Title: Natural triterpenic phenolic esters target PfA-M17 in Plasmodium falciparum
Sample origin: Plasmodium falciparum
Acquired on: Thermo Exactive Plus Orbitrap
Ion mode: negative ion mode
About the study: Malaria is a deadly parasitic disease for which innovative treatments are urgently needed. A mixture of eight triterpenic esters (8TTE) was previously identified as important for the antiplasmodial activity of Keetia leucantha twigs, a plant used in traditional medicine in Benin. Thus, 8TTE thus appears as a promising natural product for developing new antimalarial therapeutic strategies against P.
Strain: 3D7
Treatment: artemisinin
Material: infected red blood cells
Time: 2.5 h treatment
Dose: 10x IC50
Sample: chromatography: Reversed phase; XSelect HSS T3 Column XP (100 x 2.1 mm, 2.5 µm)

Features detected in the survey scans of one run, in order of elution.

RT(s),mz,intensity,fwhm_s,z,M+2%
477,154.927,2.0e6,4,-,-
477,92.927,1.5e6,4,-,-
478,116.972,1.8e6,2,-,-
478,250.156,4.9e5,36,-,-
478,216.091,3.1e6,39,1,1
478,89.024,3.0e6,4,-,-
480,103.040,4.0e6,10,1,-
480,154.927,2.1e6,45,-,-
480,92.927,1.6e6,6,-,-
480,156.924,6.9e5,56,-,-
480,321.230,9.1e5,40,1,-
480,287.050,4.2e5,5,1,-
480,159.102,3.9e5,79,-,-
481,272.154,4.0e5,42,-,-
482,265.167,7.9e5,50,-,-
483,116.972,1.9e6,2,-,-
483,229.010,2.8e6,17,1,2
483,147.029,5.9e5,5,1,-
483,211.000,5.1e5,7,-,-
484,334.032,1.1e6,7,1,-
484,246.976,4.1e5,7,-,-
485,267.064,1.3e6,13,1,5
485,116.928,5.9e5,69,-,-
485,286.151,5.7e5,44,1,-
487,92.927,1.5e6,4,-,-
487,116.972,2.2e6,9,-,-
487,110.985,1.1e6,7,-,-
487,284.154,8.3e5,46,1,-
487,252.172,5.4e5,43,-,-
488,103.039,2.6e6,2,-,-
488,118.969,8.2e5,65,-,-
489,325.113,4.7e5,10,1,-
489,92.927,1.7e6,5,-,-
489,197.039,6.6e5,68,-,-
490,103.040,3.3e6,2,-,-
493,195.042,1.9e6,65,-,-
493,92.927,1.6e6,3,-,-
494,247.092,1.5e6,6,1,-
494,265.048,5.9e5,5,1,-
495,211.073,2.4e6,65,-,-
495,116.972,2.3e6,12,-,-
495,94.924,1.2e6,44,-,-
499,196.091,6.2e5,58,-,-
501,103.040,4.0e6,12,-,-
502,194.094,1.8e6,58,-,-
502,217.082,4.7e5,5,-,-
502,203.081,2.6e6,3,1,-
502,114.895,9.1e5,3,-,-
503,116.972,2.1e6,8,-,-
503,116.893,8.3e5,5,-,-
503,239.058,5.9e5,6,1,26
503,262.038,4.2e5,5,-,-
508,213.070,7.7e5,65,-,-
509,259.021,1.7e6,12,1,-
509,328.057,1.0e6,6,1,5
509,289.031,7.2e5,18,-,-
509,162.995,4.2e5,50,-,-
509,89.024,2.4e6,38,-,-
510,160.998,1.2e6,51,1,-
513,178.972,1.8e6,39,-,-
514,127.001,1.6e6,32,-,-
514,158.118,1.3e6,12,-,-
519,267.064,3.9e5,9,1,-
519,228.159,3.8e5,72,-,-
520,217.002,1.9e6,65,-,-
520,237.090,4.2e5,63,1,-
521,178.972,2.1e6,25,1,-
521,156.990,1.1e6,63,-,-
521,171.026,1.0e6,43,1,-
521,201.024,9.3e5,66,1,-
522,184.000,2.1e6,21,1,1
522,116.972,1.8e6,2,-,-
525,116.972,1.7e6,3,-,-
528,216.159,5.1e5,40,-,-
528,223.019,3.6e6,44,-,-
528,219.086,2.2e6,25,-,-
528,127.001,1.6e6,14,-,-
529,158.081,4.0e5,41,-,-
532,305.021,4.7e5,38,1,-
533,198.051,4.6e5,7,-,-
534,185.042,2.8e6,35,-,-
534,217.107,8.9e5,35,1,-
534,155.032,6.2e5,19,-,-
534,113.021,4.3e5,26,-,-
534,159.065,9.8e5,34,-,-
534,130.050,6.7e5,7,-,-
535,169.047,1.1e6,30,1,-
535,99.006,8.9e5,27,-,-
535,235.117,8.0e5,35,-,-
535,181.008,1.1e6,27,-,-
535,219.142,3.9e5,37,-,-
536,158.118,2.6e6,25,1,-
536,219.086,2.3e6,11,1,-
536,200.164,1.7e6,14,1,-
536,130.087,3.8e5,67,-,-
537,214.180,1.4e6,21,-,-
537,230.175,4.2e5,28,-,-
538,96.969,2.8e6,2,-,-
538,143.990,1.8e6,2,-,-
539,146.965,4.2e6,2,-,-
